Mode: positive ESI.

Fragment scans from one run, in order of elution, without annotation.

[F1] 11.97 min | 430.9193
m/z rel_int
90.9775 17
140.9602 5
151.9776 14
156.9491 8
158.9658 100
159.0780 6
159.1031 3
159.1558 3
159.9729 6
161.0243 9
164.1481 5
176.9805 7
191.0790 6
226.9522 37
228.7386 2
243.9458 9
249.1581 6
255.0640 7
294.0644 10
312.2997 7
363.2516 6
385.2174 8
387.2825 9
428.2244 6
428.4279 9
429.2711 4
429.3185 10

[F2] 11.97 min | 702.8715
m/z rel_int
90.9752 3
150.1309 3
158.9676 16
205.1160 4
226.9542 100
227.9583 5
232.1222 4
242.9366 3
294.9435 14
295.9478 3
298.0286 5
298.9095 3
336.9331 3
362.9307 22
381.2940 4
387.1298 3
414.2675 3
421.9383 3
430.3108 4
430.9235 9
431.2112 5
431.9348 3
445.3685 3
532.4561 3
548.2076 4
615.8093 3
637.3492 4
660.8138 3

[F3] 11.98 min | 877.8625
m/z rel_int
129.9918 32
135.0016 29
158.9701 29
200.9564 22
215.0995 24
217.1139 30
226.9546 100
251.1348 23
294.9319 23
315.1484 25
336.9339 22
362.9344 37
363.9157 22
401.9456 34
404.9158 22
430.9206 36
469.9299 80
472.9107 32
472.9532 28
505.1917 27
516.5134 46
537.9233 35
540.8856 34
566.9055 26
608.8743 52
695.8398 25
732.4809 28
809.6195 23

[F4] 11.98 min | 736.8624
m/z rel_int
158.9643 21
226.9537 100
242.9335 18
268.9536 17
336.9550 23
362.9278 34
364.9225 16
379.1867 16
381.2999 30
406.9843 16
430.9199 23
432.9156 20
464.9164 18
465.2198 18
475.9697 23
476.3041 26
504.8786 15
513.9611 17
532.9016 17
534.2210 18
535.8552 16
546.0616 27
566.8771 23
591.4312 16
615.2711 16
636.8017 15
644.8524 15
660.8701 19

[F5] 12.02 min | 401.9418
m/z rel_int
129.9921 100
130.9921 43
132.9904 54
136.1162 29
156.0478 43
160.2020 11
192.1093 27
197.9818 43
244.8854 28
253.9940 21
259.0301 18
277.1021 32
277.1386 32
283.0506 46
283.2763 52
284.2740 27
295.0652 45

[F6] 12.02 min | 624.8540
m/z rel_int
129.9918 19
132.9882 27
135.0016 42
140.9602 26
151.1372 22
158.9641 35
200.9565 42
216.9254 55
226.9522 100
243.0855 22
253.1320 18
259.1647 20
265.9690 30
266.9663 23
270.9777 25
282.3145 23
294.9489 21
339.1579 23
350.8982 22
398.8669 23
418.9348 27
428.0761 21
474.9369 20
521.3371 21
542.3289 21
559.5203 30
622.6485 22
623.0309 22

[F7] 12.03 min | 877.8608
m/z rel_int
134.9993 42
148.9554 37
159.9729 38
200.9649 36
217.1064 43
226.9541 100
243.9387 43
265.9648 68
270.9744 38
294.9331 39
362.9265 61
381.0609 43
401.9512 40
404.9096 55
404.9454 38
430.9189 96
469.9370 49
472.8997 59
535.3946 36
541.2728 37
559.4575 37
566.9014 65
567.8963 37
595.9166 47
605.9085 37
634.8882 51
662.4161 50
762.8279 38

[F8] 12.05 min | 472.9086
m/z rel_int
129.9859 100
135.0076 30
150.1357 35
158.9722 85
159.9704 31
197.0831 34
197.9725 22
198.9943 19
200.9501 75
211.0383 26
251.1159 37
268.9666 35
270.9842 22
297.0924 25
313.0286 26
339.1725 36
339.2312 20
389.3061 28
399.8452 15
471.0199 8
471.3244 21
471.3678 30

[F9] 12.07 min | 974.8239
m/z rel_int
158.9639 19
226.9517 91
242.9211 18
265.9836 26
282.2007 20
294.9393 18
333.2972 23
362.9280 73
401.9452 14
430.9201 100
431.9249 27
446.8817 16
498.9072 67
500.8887 18
537.9211 17
566.8972 87
586.8373 18
634.8776 43
636.8871 26
639.0134 15
656.5948 15
661.8477 17
742.8156 26
750.7831 14
767.8823 15
773.4181 15
796.8441 15
853.3912 19

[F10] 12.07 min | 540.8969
m/z rel_int
129.9918 50
135.0048 22
158.9643 27
174.9582 20
189.0897 13
197.9821 13
200.9535 100
201.9615 13
216.9247 15
226.9550 32
230.9321 16
252.1388 20
254.2843 17
270.9810 31
279.1267 13
282.2854 15
282.3311 18
283.2870 18
283.3305 14
297.9403 17
309.1604 14
313.1589 16
345.2397 15
410.9365 16
421.8524 14
492.5414 14
538.4903 14
538.5966 15

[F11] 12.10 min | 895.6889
m/z rel_int
135.0038 20
147.1223 18
150.1284 20
158.9626 22
226.9557 97
242.9273 37
265.9639 26
268.8491 18
294.9417 30
352.8994 20
422.8773 21
430.9150 62
488.8712 31
494.2874 18
556.8783 34
557.8628 20
566.8873 26
617.4669 18
618.4750 18
635.8930 21
642.7265 18
655.2645 23
659.5662 18
742.6095 20
770.8211 19
825.9532 21
881.8311 18
895.6786 100

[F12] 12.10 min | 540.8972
m/z rel_int
116.0532 18
129.9872 33
135.0007 33
150.1431 20
156.9341 23
158.9655 17
162.9417 18
178.9904 13
200.9553 100
201.0377 20
201.9587 19
202.9882 22
204.0030 13
223.0971 17
226.9566 60
230.9321 17
240.2701 16
254.2832 16
265.9593 45
270.9920 27
282.2843 17
282.3211 18
283.3286 20
311.0915 17
367.2033 20
538.5859 21
538.6599 19
539.1773 20

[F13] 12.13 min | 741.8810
m/z rel_int
129.9918 23
130.9625 24
158.9652 27
195.0416 33
200.9554 75
226.9542 88
235.1673 25
262.8719 23
265.9635 85
270.9950 33
288.8863 24
335.9803 25
336.9300 100
362.9340 23
381.3071 22
400.9164 30
401.9388 44
404.9144 62
472.9093 29
530.4603 21
558.2154 21
568.9923 24
577.3160 26
578.8616 28
625.8457 24
717.0400 27
738.7801 23
739.7216 38

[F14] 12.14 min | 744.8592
m/z rel_int
103.0138 19
135.0038 20
158.9631 22
184.0773 17
200.9554 33
200.9898 21
226.9547 67
242.9242 27
265.9687 63
268.9418 23
270.9814 71
294.9421 19
333.9515 17
336.9302 100
337.0025 15
337.0391 20
337.9319 16
339.1571 17
362.9300 46
404.9243 59
406.9543 15
425.2684 18
443.9332 16
474.9268 17
511.9282 23
559.5116 18
683.5262 17
744.8532 16

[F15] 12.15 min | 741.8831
m/z rel_int
129.9872 34
158.9655 26
226.9531 93
265.9626 61
336.9287 100
363.9385 32
365.8012 30
381.2955 32
401.9426 41
422.9077 35
438.9573 30
446.9028 30
450.9157 30
454.3424 29
469.9321 61
472.9001 40
524.8237 27
537.9191 41
538.9232 30
540.8858 35
560.5029 32
566.8912 28
573.8734 27
605.9176 28
608.8841 79
634.8777 29
699.6300 28
739.8102 47

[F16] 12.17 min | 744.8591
m/z rel_int
151.1323 25
158.9682 20
200.9547 31
226.9526 65
227.0322 23
227.9477 22
242.9311 20
265.9721 31
270.9832 23
294.9451 20
325.0539 23
334.9815 20
336.9289 57
362.9223 19
401.9453 23
404.9177 28
430.9191 34
431.9265 20
448.9034 19
472.9091 100
473.9095 20
474.9109 28
474.9408 59
540.8998 19
608.9011 35
634.9072 26
674.8904 22
679.3492 22

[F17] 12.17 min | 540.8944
m/z rel_int
129.9879 22
132.9652 15
135.0012 11
199.9584 10
200.9550 100
215.9965 8
226.9572 14
230.9351 8
251.0844 12
254.2876 9
267.1257 10
268.9699 9
270.9870 12
272.1551 12
282.3077 9
283.2984 10
298.9271 9
307.9613 10
329.2439 11
330.8963 10
354.1678 8
363.0999 8
366.9021 11
429.2587 12
483.3314 10
538.6000 14
538.6414 9
539.3899 10

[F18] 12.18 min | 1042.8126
m/z rel_int
159.9653 30
226.9547 77
265.9657 30
267.9655 28
294.9484 28
333.9442 35
336.9271 30
362.9305 31
430.9215 100
498.9085 50
566.9024 86
567.9150 26
570.8713 34
594.8773 29
634.8838 85
635.0051 28
635.8729 27
702.8679 82
703.8790 44
706.8604 26
733.8334 26
767.5624 31
770.8672 27
771.8573 30
771.8726 26
838.8705 53
881.2479 31
908.7780 29

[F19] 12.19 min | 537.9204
m/z rel_int
129.9863 36
132.9882 17
136.0488 20
150.1309 15
158.9654 65
197.9753 31
200.9543 100
209.0740 20
226.9532 37
230.9320 15
235.1337 14
252.8788 20
254.2891 21
265.9679 61
276.9431 18
282.3111 21
298.8995 28
304.9894 18
309.1289 21
329.2258 18
352.4022 20
367.9092 21
492.5596 15
498.2820 14
520.5796 21
521.5961 15
535.3347 15
536.3243 17

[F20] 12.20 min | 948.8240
m/z rel_int
158.9695 37
199.9837 37
226.9566 93
236.8887 37
265.9690 67
336.9306 63
362.9269 45
404.9247 37
406.9572 41
409.0868 51
441.9186 41
447.9047 43
469.9327 39
472.9131 53
498.8989 59
519.9838 39
536.0349 35
540.8943 38
542.9223 44
566.9028 70
567.8726 36
575.2187 41
605.8967 37
608.8823 100
634.8847 36
790.7436 38
810.6731 35
873.7196 34

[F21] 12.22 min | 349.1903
m/z rel_int
121.9097 2
148.1137 18
221.8592 15
241.2737 17
291.2012 5
306.0678 15
349.1869 100

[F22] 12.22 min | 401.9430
m/z rel_int
129.9892 100
136.1138 27
150.1309 29
158.9626 18
197.9709 81
198.9964 29
265.9560 22
267.0606 21
283.2651 31
284.2942 27
380.9326 18
399.1729 20
400.4145 41

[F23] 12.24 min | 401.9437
m/z rel_int
123.0462 9
128.9637 27
129.9884 100
130.9898 15
132.9907 62
136.1138 29
137.0558 32
138.0619 56
158.9640 50
197.9765 32
226.9602 34
246.8826 5
247.0171 40
268.1024 46
326.1240 31
340.3721 36
343.2052 37

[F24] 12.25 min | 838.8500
m/z rel_int
135.0016 6
158.9652 11
200.9565 7
216.9276 9
226.9543 80
227.9582 11
233.1117 8
273.0949 6
294.9409 15
321.1974 9
336.9404 6
362.9315 95
363.9309 21
364.9392 8
375.9410 8
376.9887 7
401.9516 6
430.9176 100
459.9052 7
498.9059 14
509.2345 10
511.9012 6
566.8966 8
567.9227 7
614.7824 7
624.8390 10
678.8410 8
770.8589 11

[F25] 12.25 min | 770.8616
m/z rel_int
90.9809 6
108.0904 7
109.0796 5
148.0483 7
158.9664 7
175.0320 5
226.9544 100
227.9537 6
279.1234 6
294.9417 14
298.0193 5
311.9240 5
316.9386 6
362.9325 60
363.9272 6
364.9475 5
369.2159 5
404.1907 5
429.0031 6
430.9174 47
431.9211 8
478.2737 7
488.8646 5
498.9029 22
579.9155 5
632.4449 5
658.9223 5
761.7510 5

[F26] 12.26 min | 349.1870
m/z rel_int
192.0900 22
223.1298 25
265.0642 23
334.1625 28
349.1886 100

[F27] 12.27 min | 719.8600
m/z rel_int
90.9809 18
158.9681 40
184.0775 12
200.9446 13
226.9536 100
227.9627 15
239.9308 12
240.9677 12
244.9259 11
265.9645 30
269.9859 12
270.9940 11
294.9426 21
310.9319 28
311.9331 10
313.9765 11
341.1803 11
352.9105 11
362.9330 16
370.0921 12
375.9422 11
430.9150 13
443.9416 16
449.2914 11
502.8817 12
549.3592 11
587.5655 11
646.2480 12

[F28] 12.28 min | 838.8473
m/z rel_int
158.9679 20
174.1274 7
200.9559 10
226.9561 85
227.9601 19
242.9211 7
270.9711 6
294.9445 17
337.1596 7
353.1049 7
362.9304 68
365.9002 6
369.9084 7
395.1512 6
430.9217 100
431.9214 7
439.1992 8
457.3507 7
465.1125 6
481.2029 7
498.9158 16
499.9038 10
566.8931 19
567.1140 6
634.8847 12
782.7109 7
795.4459 7
836.5740 8

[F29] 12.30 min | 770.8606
m/z rel_int
90.9771 5
117.0910 5
135.0062 7
150.1309 5
157.9480 5
158.9656 18
184.0770 5
216.9247 5
226.9538 100
227.9530 5
294.9418 8
329.1608 5
362.9313 60
363.9358 9
413.2676 5
430.9161 38
430.9686 5
431.9169 7
472.8963 5
488.8512 6
498.9056 10
503.8729 5
554.8866 6
575.2043 6
587.1459 5
607.5402 5
745.3997 6
767.5513 5

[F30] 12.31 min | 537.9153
m/z rel_int
128.9546 18
129.9884 64
131.9917 24
158.9665 62
170.0183 19
197.9765 24
200.9556 100
226.9498 24
235.1428 22
254.2922 23
262.1464 18
265.9657 35
266.9728 18
267.0736 21
268.8132 21
281.2988 19
282.3144 23
285.1169 18
299.3160 18
327.1527 18
336.9185 22
341.1031 18
362.2471 23
464.5333 22
492.5544 20
494.8804 18
495.7796 24
521.5916 21

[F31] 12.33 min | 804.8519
m/z rel_int
134.9993 26
158.9650 24
226.9559 100
228.9584 32
269.9630 24
294.9353 35
336.9148 26
362.9293 47
379.9428 31
422.8913 29
430.9212 76
463.8854 24
464.8636 33
498.9050 45
531.8730 28
533.8714 29
599.8290 24
623.9353 24
634.8987 46
635.8880 25
641.8388 32
666.8182 26
672.5452 32
682.8187 24
702.8582 34
763.8176 24
772.6932 25
801.5476 26

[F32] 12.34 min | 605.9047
m/z rel_int
129.9870 20
138.0619 10
158.9664 30
193.0953 19
197.9782 11
198.9522 10
200.9537 100
221.9659 14
226.9538 43
230.9260 10
265.9657 49
266.9720 22
299.2712 11
309.9868 12
330.2666 12
334.9852 14
362.9331 13
401.9532 13
404.9112 11
466.8782 12
467.2309 11
537.4135 10
540.3517 16
602.8303 12
603.3240 13
603.4354 11
603.4535 12
604.0526 15

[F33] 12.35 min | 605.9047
m/z rel_int
123.0418 8
129.9918 29
158.9677 18
165.0852 9
197.9734 12
200.9542 100
226.9549 30
229.0638 12
251.0844 9
265.9650 23
266.9670 8
267.9851 9
268.9621 10
269.9990 11
273.1837 9
277.1386 10
281.1353 10
299.1611 8
336.8966 9
336.9388 26
352.9105 11
397.8579 8
404.9312 11
405.2837 9
434.8950 8
521.5916 8
534.8513 10
538.8446 15

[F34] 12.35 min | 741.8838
m/z rel_int
135.0016 11
160.9662 9
175.9547 11
197.9793 15
200.9571 22
226.9528 100
265.9640 48
266.9629 10
268.9601 10
270.9875 12
294.9763 10
336.9355 25
345.2138 10
362.9306 26
401.9420 25
404.9152 25
421.9260 9
430.9191 21
447.9131 11
448.9498 11
465.2542 10
473.3119 10
540.7774 10
556.8386 9
569.3579 12
570.8738 9
738.5692 11
739.6621 9

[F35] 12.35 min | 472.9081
m/z rel_int
128.1446 32
135.0076 18
158.9701 29
197.9793 47
198.9763 34
200.9532 100
202.9952 19
221.9719 33
226.9528 45
227.9537 43
239.9740 37
264.1351 34
266.9728 20
270.9809 30
361.2743 20
370.8851 49
395.2699 33
470.2988 29
470.4499 30
471.1019 39
471.2229 45
471.3416 28

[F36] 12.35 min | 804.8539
m/z rel_int
174.9398 18
175.9468 27
200.9531 19
226.9563 100
229.0909 18
305.9668 22
337.0427 19
381.3134 22
395.9152 17
430.9194 67
434.9055 17
469.9148 20
498.9065 47
499.9315 17
537.9118 18
540.8978 20
566.8994 26
577.8421 17
598.8718 18
600.8774 21
613.1009 17
634.8646 17
667.9493 19
701.3365 20
705.8130 18
787.6295 17
802.5677 17
802.7087 17

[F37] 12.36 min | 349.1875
m/z rel_int
219.0491 30
292.1257 10
293.1129 40
303.2021 23
349.1901 100

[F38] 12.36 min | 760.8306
m/z rel_int
107.9684 21
158.9653 40
226.9544 100
243.9458 24
265.9722 26
270.9744 19
286.9614 19
294.9415 21
304.9651 20
309.1009 23
328.2335 25
352.8996 20
353.9207 18
354.8988 39
362.9301 42
364.0676 22
401.9319 20
420.8845 26
420.9659 20
422.9015 21
423.9438 22
446.9196 19
477.2775 29
498.9197 22
541.2913 23
556.8996 21
647.5692 19
757.4695 21

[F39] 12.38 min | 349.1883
m/z rel_int
230.0589 20
289.1637 11
301.0469 20
347.1726 8
349.1838 100

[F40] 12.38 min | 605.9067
m/z rel_int
129.9882 19
153.0492 10
158.9657 29
175.9600 10
193.0787 10
195.1028 13
200.9547 100
206.0434 12
216.9305 10
226.9553 49
265.1581 12
265.9644 39
266.9695 13
268.9405 13
305.9633 12
327.2463 11
336.9313 27
380.9598 11
422.1877 10
430.9013 12
467.2524 11
467.2911 11
469.0006 10
528.3401 17
533.9266 11
556.8526 10
579.3548 11
603.4022 10

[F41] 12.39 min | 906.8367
m/z rel_int
136.1115 8
150.1294 14
226.9548 62
240.1929 8
270.9829 8
294.9424 16
327.1491 9
362.9304 65
430.9210 100
431.9273 14
432.9251 9
440.9694 10
446.8943 7
498.9061 56
499.9088 10
500.9065 12
510.4253 8
546.8757 10
560.8611 9
566.8914 15
567.9106 8
607.9033 11
608.8997 9
634.8851 31
636.8619 7
702.8650 9
702.9291 7
771.6369 7

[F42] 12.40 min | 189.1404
m/z rel_int
73.9158 12
94.0705 17
106.8998 12
120.0817 17
131.0627 19
134.0982 100
147.0909 15
148.1161 21
149.1210 74
150.1309 6
151.1348 18
160.1113 10
172.1059 15
173.1134 23
174.1176 33
175.1346 15
189.1402 20

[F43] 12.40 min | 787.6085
m/z rel_int
70.0494 25
150.1260 29
226.9529 100
227.9636 24
312.9160 25
336.9331 30
362.9250 44
401.9412 28
411.2633 25
420.8883 24
430.3768 33
430.9275 38
446.9207 27
447.9092 26
447.9234 24
485.8900 24
498.9097 39
515.8930 54
518.9813 27
566.8839 24
583.8661 26
584.9393 23
592.3365 29
615.0735 26
637.7914 29
647.8527 26
785.6163 35
787.6154 86

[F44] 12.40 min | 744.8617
m/z rel_int
158.9657 16
159.9653 14
184.0729 13
200.9539 55
226.9555 59
265.9669 36
270.9812 26
336.9325 100
349.1965 12
362.9341 13
401.9382 25
404.9210 49
430.9359 19
434.8900 14
463.2687 12
472.9043 11
473.9052 11
481.9410 15
504.2527 11
509.0414 11
514.9180 11
537.9349 12
539.8290 14
584.8767 12
586.2059 12
604.8990 11
605.8882 11
650.8195 11

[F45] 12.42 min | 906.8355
m/z rel_int
158.9640 21
226.9536 33
227.9507 12
228.9614 10
236.9805 9
242.9273 12
265.9708 13
311.2881 10
338.9160 10
341.0590 9
362.9305 83
363.9385 14
375.9422 9
430.9202 100
431.9226 15
437.1995 12
465.2155 9
498.9058 38
499.9115 14
500.9065 9
533.4484 9
566.8997 16
567.8895 10
631.2693 10
634.8812 15
702.8513 10
729.7902 12
770.6035 9

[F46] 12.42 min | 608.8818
m/z rel_int
107.0460 11
129.9895 10
135.0016 17
158.9651 9
167.9796 10
200.9560 100
226.9539 13
227.9597 12
252.9769 10
265.9625 24
268.9699 10
270.0067 13
270.9827 30
271.1251 11
325.2907 11
327.2304 14
336.9257 19
337.0610 10
366.1439 9
378.9077 11
382.9746 12
404.9188 10
439.3160 11
470.8385 9
476.1477 11
493.2437 12
544.8903 11
607.3734 12

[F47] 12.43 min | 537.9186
m/z rel_int
122.9469 18
129.9924 45
132.9881 17
149.0210 22
158.9676 100
159.9653 25
174.9977 18
177.0970 25
193.0870 21
197.9781 25
200.9535 65
223.0971 30
226.9362 25
226.9632 18
230.9411 24
237.9681 25
254.2859 19
265.9700 26
267.9720 17
268.9470 25
282.2810 17
298.9146 28
311.1336 19
329.2439 19
439.2325 21
462.8148 26
492.5721 25
504.3152 18

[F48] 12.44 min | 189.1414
m/z rel_int
117.0716 21
119.0763 16
120.0839 16
134.0986 100
135.1000 40
136.1046 15
146.0910 8
148.1113 5
149.1202 85
159.0935 22
160.1008 19
161.1228 16
171.0917 17
172.1059 21
173.1125 24
173.9488 16
174.1224 17
175.1264 18
187.1306 22
189.1374 23

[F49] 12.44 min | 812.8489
m/z rel_int
135.1057 5
148.9529 6
150.1291 100
151.1318 25
197.9793 6
200.9576 7
226.9538 19
243.9370 7
253.1478 5
265.9684 9
336.9299 9
362.9293 9
418.9593 5
430.9128 10
472.9093 9
498.9155 6
499.9004 6
537.9579 10
538.9555 6
539.9261 6
540.8911 16
566.8993 8
581.3877 6
583.8809 6
608.8962 9
609.8872 6
636.9222 6
744.9107 6

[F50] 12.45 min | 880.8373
m/z rel_int
158.9651 26
197.1150 28
217.1073 36
226.9585 100
239.9247 29
242.9140 30
243.9271 26
270.9781 34
271.0203 29
336.9317 38
362.9305 58
429.2092 29
469.9326 54
472.9049 59
489.0580 26
537.9106 35
541.8932 26
583.9049 27
588.1542 27
608.8909 56
625.0245 29
676.8735 61
770.8631 26
777.7855 31
809.8687 29
816.2698 31
821.8059 25
876.7753 35

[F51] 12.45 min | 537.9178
m/z rel_int
90.9771 31
129.9899 91
130.9966 31
150.1382 27
158.9642 43
164.9752 21
174.9582 30
181.0866 31
197.9745 26
198.9690 26
200.9566 100
218.9224 25
221.1187 21
226.9552 26
230.9351 21
264.9734 26
265.9636 29
269.0841 20
281.0552 27
282.2827 23
283.3252 26
294.9475 25
310.9406 28
324.3725 27
483.3795 20
493.5521 25
494.5750 23
535.3327 22
